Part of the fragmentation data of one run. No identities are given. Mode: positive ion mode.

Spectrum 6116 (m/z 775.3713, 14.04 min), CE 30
92.6758	100
92.6702	29
361.5760	25
130.2324	23
64.6750	22
471.4883	21
100.1523	21
82.0976	21
100.3218	20
82.9482	19

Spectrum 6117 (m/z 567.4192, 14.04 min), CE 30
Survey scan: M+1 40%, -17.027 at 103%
115.9001	100
289.8997	88
555.1042	77
305.3171	70
68.9642	69
92.0705	61
71.0502	59

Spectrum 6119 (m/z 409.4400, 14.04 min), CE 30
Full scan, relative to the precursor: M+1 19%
196.2662	100
152.4391	99
130.8713	90
120.3554	89
148.2985	83
58.0468	83
168.4241	80
66.8862	79
69.6340	79
97.1461	79

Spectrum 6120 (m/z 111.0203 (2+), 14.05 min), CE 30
119.6493	100
86.3437	91
115.9499	88
168.1277	85
141.0417	82
84.9843	78

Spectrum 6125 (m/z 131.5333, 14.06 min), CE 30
92.6732	100
102.3823	57
55.3079	46
92.3528	45
52.4604	45
113.9974	44
79.1110	42
52.3173	38

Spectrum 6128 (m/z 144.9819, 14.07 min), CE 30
92.6741	100
82.9096	77
88.7822	67
60.8852	66
55.7904	64
50.7266	62
53.3783	60

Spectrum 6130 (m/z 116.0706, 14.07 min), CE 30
98.9786	100
86.6111	96
54.5054	80

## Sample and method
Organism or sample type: Mus musculus
MS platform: Thermo Q Exactive Orbitrap
Treatment: unilateral ischemia-reperfusion (UIR)
Time: day 21 after surgery
Material: kidney
Strain: C57BL/6
Method: positive mode
Run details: surgery: UIR
Data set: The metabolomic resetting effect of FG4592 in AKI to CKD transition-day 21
